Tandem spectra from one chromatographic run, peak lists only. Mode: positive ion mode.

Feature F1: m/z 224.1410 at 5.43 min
77.040 : 3 | 79.054 : 6 | 93.071 : 31 | 97.971 : 4 | 101.950 : 21 | 119.050 : 4 | 121.066 : 27 | 122.067 : 3 | 137.966 : 6 | 165.055 : 100 | 166.060 : 14 | 167.001 : 7 | 185.011 : 7 | 207.031 : 4

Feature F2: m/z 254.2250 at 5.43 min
67.054 : 3 | 83.084 : 7 | 100.113 : 100 | 101.116 : 9 | 109.102 : 27 | 110.106 : 6 | 119.089 : 3 | 137.096 : 6 | 155.107 : 74 | 156.111 : 7 | 172.133 : 16

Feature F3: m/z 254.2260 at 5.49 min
67.055 : 7 | 83.086 : 6 | 100.112 : 100 | 101.116 : 8 | 109.102 : 36 | 119.085 : 4 | 155.108 : 65 | 156.106 : 3 | 172.132 : 13

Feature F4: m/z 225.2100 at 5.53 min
61.040 : 3 | 83.086 : 11 | 100.113 : 100 | 101.116 : 7 | 143.119 : 29 | 144.121 : 3 | 165.055 : 5

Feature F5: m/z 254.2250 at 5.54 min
67.055 : 5 | 83.086 : 8 | 100.113 : 100 | 101.117 : 7 | 109.102 : 27 | 110.105 : 3 | 119.087 : 3 | 137.096 : 5 | 155.107 : 50 | 156.111 : 6 | 172.136 : 11

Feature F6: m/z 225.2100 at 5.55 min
61.039 : 3 | 83.086 : 10 | 93.070 : 3 | 100.113 : 100 | 101.116 : 7 | 101.951 : 2 | 121.065 : 3 | 143.119 : 34 | 165.056 : 8

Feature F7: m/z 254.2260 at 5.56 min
67.054 : 5 | 83.084 : 6 | 100.113 : 100 | 101.115 : 6 | 109.102 : 32 | 110.107 : 4 | 137.096 : 4 | 155.108 : 62 | 156.109 : 7 | 172.133 : 12

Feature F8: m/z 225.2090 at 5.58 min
58.065 : 2 | 79.054 : 3 | 83.086 : 8 | 93.070 : 13 | 100.113 : 100 | 101.118 : 5 | 101.951 : 16 | 119.050 : 2 | 121.067 : 11 | 143.118 : 21 | 144.117 : 2 | 165.055 : 49 | 166.052 : 2 | 166.062 : 3

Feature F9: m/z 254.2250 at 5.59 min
81.067 : 7 | 83.085 : 9 | 100.113 : 100 | 109.103 : 40 | 137.101 : 6 | 154.965 : 4 | 155.108 : 56 | 155.121 : 8 | 156.112 : 14 | 167.946 : 5 | 172.135 : 12 | 181.116 : 5 | 197.905 : 4 | 209.134 : 4

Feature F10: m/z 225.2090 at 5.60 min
58.066 : 7 | 79.054 : 6 | 83.086 : 8 | 93.070 : 34 | 94.075 : 6 | 100.112 : 90 | 101.116 : 7 | 101.950 : 34 | 121.065 : 26 | 122.070 : 6 | 142.977 : 6 | 143.120 : 33 | 165.055 : 100 | 166.060 : 20

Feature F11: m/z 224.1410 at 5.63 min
58.065 : 6 | 79.055 : 9 | 91.055 : 3 | 93.070 : 30 | 94.075 : 3 | 100.112 : 34 | 101.951 : 18 | 119.049 : 5 | 121.065 : 29 | 122.070 : 4 | 137.967 : 4 | 143.117 : 9 | 165.055 : 100 | 166.058 : 9

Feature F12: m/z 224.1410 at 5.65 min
58.066 : 3 | 79.054 : 10 | 93.070 : 34 | 97.971 : 3 | 100.113 : 21 | 101.950 : 20 | 119.048 : 4 | 121.065 : 30 | 137.961 : 3 | 141.942 : 3 | 143.118 : 6 | 165.056 : 100 | 166.058 : 9 | 182.960 : 3

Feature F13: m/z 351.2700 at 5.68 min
93.068 : 64 | 103.077 : 100 | 131.051 : 38 | 136.120 : 75 | 159.121 : 54 | 163.036 : 49 | 173.135 : 36 | 242.188 : 61 | 251.124 : 61 | 252.888 : 43 | 260.208 : 50 | 295.102 : 51 | 333.206 : 38 | 334.197 : 57

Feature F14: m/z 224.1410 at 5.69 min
79.055 : 5 | 83.086 : 3 | 93.071 : 32 | 94.073 : 3 | 100.113 : 19 | 101.952 : 19 | 119.050 : 6 | 121.066 : 31 | 122.069 : 3 | 137.963 : 3 | 142.976 : 5 | 143.119 : 4 | 165.055 : 100 | 166.057 : 13

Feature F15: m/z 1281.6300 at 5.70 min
224.135 : 43 | 419.195 : 44 | 500.110 : 44 | 625.155 : 75 | 625.182 : 43 | 666.469 : 54 | 679.414 : 100 | 820.035 : 39 | 927.729 : 46 | 934.308 : 47 | 935.304 : 64 | 1049.548 : 78 | 1142.223 : 39 | 1239.994 : 87

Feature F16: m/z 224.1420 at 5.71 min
60.083 : 6 | 79.055 : 9 | 91.054 : 3 | 93.070 : 32 | 94.073 : 4 | 100.113 : 15 | 101.950 : 20 | 119.050 : 3 | 121.065 : 28 | 122.069 : 4 | 143.116 : 3 | 165.056 : 100 | 166.059 : 11 | 182.965 : 3

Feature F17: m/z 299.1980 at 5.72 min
55.052 : 13 | 83.084 : 16 | 109.101 : 18 | 136.923 : 13 | 147.112 : 21 | 163.114 : 15 | 164.071 : 13 | 180.140 : 77 | 181.137 : 30 | 182.010 : 15 | 183.057 : 14 | 198.152 : 29 | 240.233 : 100 | 241.240 : 27

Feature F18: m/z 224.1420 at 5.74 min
79.052 : 6 | 91.056 : 3 | 93.071 : 33 | 97.972 : 3 | 100.113 : 9 | 101.950 : 22 | 119.049 : 6 | 121.066 : 28 | 122.069 : 3 | 137.965 : 3 | 142.976 : 3 | 143.117 : 5 | 165.055 : 100 | 166.058 : 11

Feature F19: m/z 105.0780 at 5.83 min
65.042 : 17 | 66.034 : 100 | 79.059 : 37 | 103.054 : 100

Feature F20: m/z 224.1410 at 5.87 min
58.064 : 7 | 60.081 : 5 | 77.038 : 3 | 79.054 : 9 | 93.070 : 38 | 94.073 : 4 | 100.112 : 9 | 101.950 : 21 | 119.048 : 6 | 121.067 : 37 | 138.976 : 3 | 165.055 : 100 | 166.057 : 14 | 182.963 : 3

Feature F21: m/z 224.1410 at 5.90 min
79.054 : 6 | 91.057 : 4 | 93.070 : 37 | 97.969 : 3 | 99.970 : 3 | 100.112 : 10 | 101.950 : 21 | 119.051 : 4 | 121.065 : 31 | 141.936 : 4 | 142.972 : 3 | 165.055 : 100 | 166.062 : 7 | 182.960 : 3

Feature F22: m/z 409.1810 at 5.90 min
95.051 : 90 | 99.079 : 60 | 123.117 : 91 | 184.992 : 64 | 195.124 : 79 | 201.053 : 71 | 201.161 : 68 | 220.170 : 100 | 238.153 : 82 | 296.168 : 95 | 307.073 : 58 | 310.275 : 68 | 350.166 : 69 | 368.207 : 82

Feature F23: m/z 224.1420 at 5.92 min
58.065 : 3 | 60.080 : 2 | 79.055 : 8 | 91.054 : 3 | 93.071 : 28 | 94.074 : 4 | 99.969 : 3 | 100.114 : 8 | 101.951 : 15 | 119.048 : 7 | 121.065 : 25 | 138.971 : 2 | 165.056 : 100 | 166.059 : 10

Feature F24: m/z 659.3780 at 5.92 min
177.091 : 11 | 207.098 : 44 | 269.135 : 28 | 283.151 : 100 | 301.017 : 12 | 329.198 : 11 | 345.191 : 10 | 359.206 : 31 | 377.043 : 13 | 419.324 : 12 | 435.322 : 12 | 537.125 : 11 | 569.098 : 13 | 597.319 : 14

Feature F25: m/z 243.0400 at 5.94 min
72.045 : 100 | 76.021 : 12 | 133.053 : 18 | 136.022 : 12 | 149.029 : 19 | 153.979 : 61 | 154.985 : 15 | 162.079 : 41 | 163.085 : 10 | 164.042 : 32 | 179.065 : 90 | 180.068 : 11 | 195.059 : 35 | 197.969 : 10

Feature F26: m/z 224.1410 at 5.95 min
58.065 : 3 | 79.054 : 8 | 91.056 : 3 | 93.070 : 33 | 99.972 : 3 | 100.112 : 3 | 101.950 : 21 | 119.050 : 7 | 121.064 : 33 | 137.967 : 3 | 141.935 : 3 | 165.055 : 100 | 166.055 : 6 | 166.068 : 3

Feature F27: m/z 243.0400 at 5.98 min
72.045 : 100 | 76.021 : 18 | 83.968 : 10 | 114.957 : 18 | 124.087 : 22 | 153.979 : 56 | 154.984 : 16 | 160.951 : 12 | 162.080 : 39 | 163.080 : 20 | 164.043 : 36 | 179.064 : 73 | 195.059 : 43 | 201.927 : 11

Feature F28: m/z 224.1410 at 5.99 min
79.054 : 8 | 91.053 : 6 | 93.070 : 35 | 94.074 : 5 | 100.113 : 5 | 101.951 : 19 | 119.052 : 3 | 121.064 : 41 | 122.070 : 4 | 138.971 : 4 | 142.976 : 4 | 165.055 : 100 | 166.058 : 14 | 182.963 : 3

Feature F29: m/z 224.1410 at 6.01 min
58.064 : 4 | 60.081 : 3 | 79.054 : 6 | 91.055 : 3 | 93.070 : 26 | 100.113 : 4 | 101.951 : 17 | 119.049 : 4 | 121.065 : 36 | 137.965 : 3 | 143.118 : 3 | 165.054 : 100 | 166.059 : 7 | 182.961 : 3

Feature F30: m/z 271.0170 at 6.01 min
72.044 : 100 | 73.047 : 4 | 165.979 : 6 | 213.977 : 3 | 225.944 : 16

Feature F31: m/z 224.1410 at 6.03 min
60.081 : 3 | 79.055 : 6 | 93.070 : 37 | 100.112 : 6 | 101.949 : 19 | 119.050 : 7 | 121.066 : 32 | 122.068 : 7 | 137.964 : 4 | 138.971 : 3 | 141.936 : 4 | 165.055 : 100 | 166.056 : 6 | 166.067 : 4

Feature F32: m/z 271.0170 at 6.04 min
72.044 : 100 | 73.051 : 8 | 91.056 : 5 | 113.070 : 3 | 119.050 : 10 | 123.118 : 2 | 136.933 : 3 | 143.052 : 3 | 177.123 : 2 | 208.074 : 2 | 225.949 : 16 | 227.939 : 3 | 230.243 : 3 | 231.151 : 3

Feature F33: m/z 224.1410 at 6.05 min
58.065 : 3 | 60.080 : 3 | 79.054 : 9 | 91.055 : 8 | 93.070 : 35 | 100.114 : 4 | 101.950 : 23 | 119.051 : 4 | 121.065 : 36 | 137.966 : 4 | 138.971 : 4 | 142.977 : 3 | 165.055 : 100 | 166.060 : 11

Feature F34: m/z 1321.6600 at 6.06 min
85.028 : 27 | 163.060 : 37 | 201.127 : 30 | 211.149 : 24 | 279.112 : 38 | 339.093 : 44 | 419.330 : 42 | 437.339 : 24 | 479.353 : 33 | 537.382 : 43 | 538.375 : 25 | 555.383 : 100 | 556.386 : 19 | 628.398 : 20

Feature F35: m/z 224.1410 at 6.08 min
58.065 : 4 | 60.082 : 5 | 79.055 : 11 | 91.054 : 4 | 93.070 : 29 | 100.112 : 5 | 101.949 : 20 | 119.048 : 5 | 121.065 : 34 | 122.067 : 5 | 137.965 : 4 | 142.979 : 2 | 165.055 : 100 | 166.059 : 11

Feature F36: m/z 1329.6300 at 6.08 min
111.044 : 19 | 173.915 : 17 | 402.318 : 17 | 425.127 : 18 | 537.361 : 24 | 625.154 : 100 | 637.454 : 19 | 727.410 : 55 | 728.424 : 49 | 946.256 : 19 | 989.430 : 21 | 1063.516 : 20 | 1250.680 : 22 | 1265.998 : 17

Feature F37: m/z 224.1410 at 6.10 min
58.063 : 3 | 60.081 : 3 | 79.054 : 7 | 91.054 : 4 | 93.070 : 29 | 97.970 : 4 | 100.113 : 5 | 101.951 : 17 | 119.050 : 3 | 121.065 : 23 | 142.976 : 3 | 165.055 : 100 | 166.058 : 9

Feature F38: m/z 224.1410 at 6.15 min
58.065 : 3 | 60.081 : 4 | 79.053 : 10 | 93.070 : 33 | 100.112 : 5 | 101.951 : 25 | 121.065 : 31 | 137.962 : 3 | 138.974 : 2 | 141.936 : 2 | 142.977 : 4 | 147.046 : 3 | 165.055 : 100 | 166.058 : 10

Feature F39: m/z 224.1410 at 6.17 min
58.066 : 8 | 60.081 : 4 | 79.053 : 8 | 93.070 : 33 | 97.970 : 3 | 100.112 : 8 | 101.950 : 24 | 119.048 : 8 | 121.065 : 21 | 122.068 : 4 | 142.975 : 3 | 165.055 : 100 | 166.057 : 13 | 182.961 : 3

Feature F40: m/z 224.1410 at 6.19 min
58.066 : 3 | 79.054 : 5 | 93.070 : 32 | 99.968 : 3 | 100.113 : 6 | 101.950 : 19 | 119.049 : 4 | 121.065 : 30 | 122.070 : 3 | 137.964 : 3 | 142.977 : 3 | 147.048 : 3 | 165.055 : 100 | 166.058 : 8

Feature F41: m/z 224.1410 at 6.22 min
58.065 : 4 | 79.053 : 7 | 91.053 : 5 | 93.070 : 39 | 99.970 : 3 | 100.114 : 8 | 101.950 : 13 | 119.050 : 6 | 121.065 : 26 | 122.068 : 6 | 137.965 : 3 | 142.977 : 3 | 165.056 : 100 | 166.058 : 11

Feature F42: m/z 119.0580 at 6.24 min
58.065 : 3 | 59.072 : 8 | 59.080 : 7 | 65.036 : 4 | 67.089 : 3 | 77.041 : 10 | 91.054 : 100 | 92.059 : 11 | 93.038 : 2 | 93.065 : 2 | 102.088 : 3 | 109.078 : 5

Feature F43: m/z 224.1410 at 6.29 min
58.067 : 5 | 60.083 : 2 | 79.054 : 8 | 93.070 : 31 | 99.971 : 3 | 100.112 : 4 | 101.951 : 24 | 119.051 : 5 | 121.066 : 26 | 122.069 : 3 | 137.966 : 3 | 142.978 : 3 | 165.055 : 100 | 166.060 : 8

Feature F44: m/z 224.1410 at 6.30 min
58.064 : 4 | 60.082 : 5 | 79.055 : 6 | 91.054 : 4 | 93.070 : 34 | 100.112 : 10 | 101.950 : 28 | 119.051 : 4 | 121.065 : 31 | 122.069 : 3 | 137.964 : 3 | 165.056 : 100 | 166.058 : 11 | 182.965 : 5

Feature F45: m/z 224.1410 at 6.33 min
58.066 : 3 | 79.054 : 8 | 93.070 : 30 | 100.112 : 4 | 101.951 : 19 | 119.049 : 4 | 121.065 : 31 | 122.070 : 2 | 138.970 : 2 | 142.976 : 3 | 165.056 : 100 | 166.059 : 11

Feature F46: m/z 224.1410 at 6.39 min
58.067 : 3 | 60.082 : 2 | 79.055 : 9 | 93.070 : 36 | 100.116 : 3 | 101.950 : 19 | 119.049 : 5 | 121.066 : 35 | 137.964 : 2 | 138.967 : 2 | 141.936 : 2 | 141.963 : 2 | 165.055 : 100 | 166.059 : 14

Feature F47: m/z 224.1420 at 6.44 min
60.083 : 3 | 79.054 : 8 | 93.070 : 39 | 94.073 : 3 | 99.970 : 6 | 100.112 : 7 | 101.950 : 25 | 119.049 : 3 | 121.065 : 33 | 122.070 : 3 | 138.976 : 2 | 142.976 : 3 | 165.055 : 100 | 166.057 : 7

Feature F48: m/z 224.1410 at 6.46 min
60.081 : 4 | 79.055 : 9 | 91.056 : 2 | 93.070 : 31 | 100.111 : 6 | 101.949 : 21 | 121.066 : 29 | 122.069 : 3 | 137.970 : 3 | 141.935 : 2 | 143.118 : 3 | 165.056 : 100 | 166.059 : 12 | 182.959 : 3

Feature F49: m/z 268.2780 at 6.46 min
81.072 : 50 | 95.085 : 100 | 109.099 : 84 | 120.051 : 74 | 155.039 : 69 | 161.137 : 81 | 174.098 : 51 | 187.005 : 68 | 187.141 : 92 | 218.119 : 54 | 225.183 : 58 | 229.031 : 62 | 229.219 : 53 | 240.096 : 71

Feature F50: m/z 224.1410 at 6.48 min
58.066 : 3 | 60.080 : 3 | 79.054 : 6 | 93.070 : 33 | 100.112 : 5 | 101.952 : 18 | 119.050 : 5 | 121.065 : 25 | 122.071 : 2 | 138.971 : 2 | 141.936 : 3 | 142.977 : 3 | 165.055 : 100 | 166.059 : 9

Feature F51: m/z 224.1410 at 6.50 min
58.065 : 3 | 60.081 : 3 | 79.055 : 8 | 93.070 : 28 | 99.970 : 3 | 100.113 : 4 | 101.950 : 18 | 119.050 : 5 | 121.064 : 26 | 122.067 : 3 | 141.934 : 2 | 142.975 : 4 | 165.055 : 100 | 166.058 : 8

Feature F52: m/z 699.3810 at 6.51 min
699.356 : 100 | 699.439 : 2

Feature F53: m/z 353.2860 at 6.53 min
81.070 : 8 | 95.085 : 13 | 109.102 : 9 | 121.102 : 10 | 123.117 : 11 | 135.118 : 11 | 149.133 : 13 | 163.148 : 9 | 173.132 : 11 | 187.148 : 7 | 243.212 : 17 | 261.222 : 100 | 262.225 : 24 | 335.262 : 8

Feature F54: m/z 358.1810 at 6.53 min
88.023 : 28 | 93.072 : 37 | 158.993 : 33 | 174.137 : 23 | 185.082 : 37 | 196.113 : 49 | 197.046 : 28 | 240.133 : 26 | 265.190 : 23 | 277.134 : 100 | 277.152 : 97 | 293.047 : 31 | 317.170 : 39 | 321.205 : 23

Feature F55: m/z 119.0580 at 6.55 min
58.067 : 3 | 59.074 : 8 | 65.039 : 2 | 77.038 : 14 | 77.044 : 4 | 78.040 : 2 | 91.055 : 100 | 92.058 : 11 | 93.069 : 4 | 94.076 : 2 | 95.012 : 3

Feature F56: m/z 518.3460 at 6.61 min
86.096 : 3 | 104.108 : 61 | 105.112 : 3 | 184.074 : 100 | 185.078 : 7 | 258.111 : 4 | 335.258 : 2 | 500.313 : 25 | 501.316 : 8

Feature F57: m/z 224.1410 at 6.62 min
58.065 : 2 | 60.082 : 2 | 79.056 : 4 | 91.055 : 3 | 93.070 : 38 | 94.075 : 3 | 99.970 : 3 | 100.113 : 5 | 101.951 : 20 | 119.051 : 4 | 121.065 : 24 | 137.964 : 3 | 165.056 : 100 | 166.057 : 5

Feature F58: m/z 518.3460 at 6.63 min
104.108 : 61 | 105.111 : 3 | 184.074 : 100 | 185.077 : 7 | 258.108 : 3 | 335.258 : 2 | 500.312 : 29 | 501.316 : 6

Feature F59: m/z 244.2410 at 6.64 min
62.060 : 73 | 71.085 : 11 | 81.071 : 5 | 83.086 : 6 | 85.101 : 11 | 95.085 : 23 | 109.103 : 12 | 123.121 : 5 | 124.089 : 16 | 183.177 : 16 | 226.202 : 5 | 226.217 : 24 | 227.200 : 100 | 228.196 : 6

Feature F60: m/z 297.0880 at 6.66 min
83.086 : 11 | 134.007 : 3 | 169.973 : 2 | 197.969 : 10 | 214.995 : 100 | 215.998 : 10 | 216.991 : 12

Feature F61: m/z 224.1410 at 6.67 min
58.065 : 2 | 60.082 : 3 | 79.054 : 12 | 93.070 : 30 | 94.074 : 3 | 99.970 : 4 | 101.949 : 20 | 119.048 : 4 | 121.065 : 25 | 122.069 : 3 | 142.976 : 3 | 165.055 : 100 | 166.059 : 10 | 182.964 : 2

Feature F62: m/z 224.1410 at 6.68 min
58.065 : 3 | 79.054 : 9 | 93.071 : 30 | 94.075 : 3 | 100.112 : 3 | 101.950 : 18 | 119.049 : 5 | 121.066 : 30 | 138.970 : 3 | 141.934 : 3 | 142.975 : 3 | 165.056 : 100 | 166.059 : 8 | 182.964 : 2

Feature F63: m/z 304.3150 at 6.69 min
91.054 : 54 | 139.039 : 25 | 181.050 : 7 | 183.069 : 5 | 184.886 : 6 | 193.095 : 5 | 212.238 : 100 | 213.239 : 19 | 214.061 : 5

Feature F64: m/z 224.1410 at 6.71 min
60.082 : 3 | 79.055 : 6 | 91.052 : 4 | 93.071 : 28 | 94.073 : 3 | 100.115 : 3 | 101.951 : 20 | 119.051 : 5 | 121.065 : 29 | 137.967 : 3 | 141.938 : 3 | 142.977 : 3 | 165.055 : 100 | 166.058 : 10

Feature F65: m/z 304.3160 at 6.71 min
91.055 : 65 | 92.059 : 7 | 119.047 : 5 | 139.039 : 10 | 163.028 : 5 | 193.105 : 6 | 212.238 : 100 | 213.240 : 5 | 223.057 : 5

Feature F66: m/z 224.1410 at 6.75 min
58.064 : 7 | 60.081 : 5 | 79.055 : 9 | 91.056 : 4 | 93.070 : 35 | 99.970 : 4 | 100.113 : 6 | 101.950 : 26 | 121.065 : 33 | 137.960 : 4 | 138.969 : 5 | 142.975 : 4 | 165.055 : 100 | 166.059 : 10

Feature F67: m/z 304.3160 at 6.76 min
91.056 : 45 | 92.058 : 6 | 139.038 : 22 | 181.048 : 4 | 184.893 : 3 | 212.237 : 100 | 213.241 : 9 | 231.189 : 3 | 263.215 : 5

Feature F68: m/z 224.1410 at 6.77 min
58.066 : 2 | 79.054 : 8 | 79.061 : 2 | 93.070 : 36 | 94.074 : 2 | 100.113 : 8 | 101.951 : 27 | 119.047 : 4 | 121.065 : 34 | 122.068 : 3 | 138.975 : 3 | 165.056 : 100 | 166.058 : 12 | 182.960 : 2

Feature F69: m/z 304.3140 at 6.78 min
91.054 : 70 | 107.089 : 5 | 139.040 : 27 | 161.073 : 5 | 171.065 : 4 | 184.884 : 7 | 212.238 : 100 | 213.241 : 30 | 245.131 : 5

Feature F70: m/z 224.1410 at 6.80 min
79.056 : 4 | 93.070 : 31 | 94.075 : 4 | 100.110 : 4 | 101.950 : 20 | 119.050 : 4 | 121.065 : 36 | 122.069 : 2 | 137.966 : 3 | 138.970 : 2 | 142.978 : 4 | 165.055 : 100 | 166.055 : 9 | 166.067 : 3

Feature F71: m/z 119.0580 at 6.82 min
58.066 : 6 | 65.039 : 3 | 77.038 : 15 | 91.055 : 100 | 92.056 : 8

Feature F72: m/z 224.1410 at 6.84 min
58.063 : 3 | 60.080 : 4 | 79.055 : 8 | 91.055 : 4 | 93.070 : 27 | 94.073 : 3 | 100.114 : 4 | 101.950 : 28 | 119.049 : 4 | 121.065 : 25 | 137.964 : 3 | 142.978 : 3 | 165.055 : 100 | 166.059 : 10

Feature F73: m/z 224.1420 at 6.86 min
60.081 : 3 | 79.054 : 8 | 91.055 : 4 | 93.071 : 34 | 94.074 : 4 | 99.968 : 3 | 100.113 : 5 | 101.950 : 19 | 119.048 : 7 | 121.066 : 26 | 122.070 : 9 | 142.979 : 3 | 165.055 : 100 | 166.057 : 9

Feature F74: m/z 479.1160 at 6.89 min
81.070 : 5 | 95.086 : 4 | 142.950 : 7 | 238.775 : 5 | 282.291 : 4 | 319.041 : 9 | 337.274 : 100 | 338.279 : 45 | 396.109 : 4 | 396.123 : 6 | 398.097 : 11 | 434.138 : 6 | 438.179 : 9 | 441.303 : 8

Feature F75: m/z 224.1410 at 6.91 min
58.065 : 2 | 60.080 : 4 | 79.054 : 7 | 91.057 : 2 | 93.071 : 38 | 94.073 : 4 | 100.111 : 6 | 101.950 : 17 | 121.066 : 35 | 122.072 : 4 | 141.935 : 3 | 142.977 : 3 | 165.055 : 100 | 166.057 : 9

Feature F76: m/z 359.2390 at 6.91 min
119.087 : 4 | 137.137 : 2 | 142.950 : 2 | 172.094 : 2 | 191.152 : 2 | 236.858 : 2 | 256.214 : 2 | 313.213 : 2 | 317.179 : 3 | 318.187 : 3 | 321.147 : 6 | 322.139 : 3 | 343.243 : 2 | 359.243 : 100

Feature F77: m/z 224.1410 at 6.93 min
60.079 : 3 | 79.054 : 3 | 91.053 : 3 | 93.070 : 32 | 100.113 : 8 | 101.950 : 19 | 119.050 : 5 | 121.065 : 23 | 142.976 : 3 | 165.056 : 100 | 166.057 : 9 | 166.067 : 2 | 182.967 : 4 | 207.033 : 2

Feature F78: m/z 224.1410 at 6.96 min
79.055 : 6 | 91.053 : 6 | 93.070 : 31 | 94.073 : 3 | 99.970 : 3 | 100.113 : 3 | 101.950 : 19 | 119.051 : 5 | 121.067 : 28 | 137.965 : 4 | 165.055 : 100 | 166.057 : 10 | 207.031 : 14 | 208.032 : 5

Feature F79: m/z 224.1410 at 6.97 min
60.081 : 3 | 79.055 : 8 | 93.070 : 34 | 99.967 : 2 | 100.112 : 3 | 101.951 : 13 | 119.051 : 3 | 121.066 : 25 | 137.964 : 5 | 138.970 : 3 | 165.055 : 100 | 166.059 : 8 | 182.966 : 2 | 207.031 : 3

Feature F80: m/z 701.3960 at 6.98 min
184.072 : 100 | 295.899 : 30 | 417.251 : 29 | 534.292 : 73 | 542.159 : 34 | 563.716 : 36 | 629.885 : 28

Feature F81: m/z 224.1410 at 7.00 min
60.080 : 4 | 77.038 : 3 | 79.055 : 7 | 93.070 : 37 | 94.074 : 3 | 100.114 : 4 | 101.949 : 22 | 119.049 : 4 | 121.066 : 29 | 138.973 : 3 | 141.938 : 3 | 142.979 : 3 | 165.055 : 100 | 166.058 : 12

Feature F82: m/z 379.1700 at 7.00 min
119.049 : 100 | 155.110 : 12 | 164.930 : 11 | 170.118 : 9 | 181.032 : 17 | 201.016 : 8 | 215.050 : 12 | 215.140 : 9 | 221.119 : 55 | 260.868 : 10 | 288.214 : 9 | 319.223 : 11 | 356.901 : 10 | 364.346 : 10

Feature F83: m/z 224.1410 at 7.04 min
58.064 : 5 | 79.054 : 6 | 93.070 : 34 | 94.075 : 3 | 98.960 : 3 | 99.970 : 4 | 100.114 : 4 | 101.951 : 17 | 119.047 : 3 | 121.066 : 31 | 122.068 : 3 | 144.138 : 10 | 165.056 : 100 | 166.057 : 8

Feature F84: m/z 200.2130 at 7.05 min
69.085 : 34 | 74.058 : 33 | 76.932 : 42 | 88.077 : 67 | 96.963 : 86 | 102.087 : 44 | 116.105 : 100 | 117.932 : 49 | 117.960 : 61 | 136.987 : 33 | 137.027 : 36 | 158.981 : 33 | 161.979 : 34 | 170.106 : 43

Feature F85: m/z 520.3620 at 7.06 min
104.108 : 64 | 105.111 : 6 | 184.073 : 100 | 185.077 : 6 | 258.111 : 3 | 337.275 : 3 | 502.329 : 32 | 503.332 : 7

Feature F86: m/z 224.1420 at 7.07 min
58.066 : 5 | 60.081 : 3 | 79.053 : 9 | 91.052 : 3 | 93.070 : 33 | 94.072 : 2 | 99.970 : 3 | 100.113 : 6 | 101.950 : 14 | 119.048 : 6 | 121.065 : 24 | 144.139 : 14 | 165.056 : 100 | 166.059 : 10

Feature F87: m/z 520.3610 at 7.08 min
86.097 : 3 | 104.108 : 65 | 105.110 : 4 | 184.074 : 100 | 185.077 : 7 | 258.110 : 3 | 337.273 : 3 | 502.328 : 28 | 503.332 : 8

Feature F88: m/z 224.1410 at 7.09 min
58.066 : 2 | 60.081 : 3 | 79.054 : 8 | 91.053 : 3 | 93.070 : 31 | 100.114 : 3 | 101.950 : 12 | 121.065 : 35 | 141.935 : 3 | 165.056 : 100 | 166.059 : 11 | 167.058 : 2

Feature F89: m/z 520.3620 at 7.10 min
86.097 : 3 | 104.107 : 63 | 105.111 : 5 | 184.074 : 100 | 185.077 : 5 | 258.112 : 3 | 337.276 : 2 | 502.328 : 24 | 503.330 : 7

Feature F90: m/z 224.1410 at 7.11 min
58.066 : 3 | 77.038 : 2 | 79.054 : 8 | 93.070 : 30 | 100.115 : 3 | 101.950 : 16 | 119.049 : 5 | 121.064 : 30 | 122.069 : 3 | 142.975 : 2 | 143.117 : 2 | 165.055 : 100 | 166.057 : 12 | 182.964 : 6

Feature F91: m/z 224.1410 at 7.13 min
58.067 : 2 | 79.055 : 8 | 93.071 : 32 | 99.969 : 3 | 100.112 : 4 | 101.951 : 13 | 119.050 : 4 | 121.066 : 31 | 122.068 : 4 | 165.055 : 100 | 166.059 : 11 | 206.098 : 2

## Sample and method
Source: Camellia sinensis
Material: green tea
Study: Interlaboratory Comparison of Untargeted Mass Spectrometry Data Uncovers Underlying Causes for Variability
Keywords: natural products, green tea, comparison
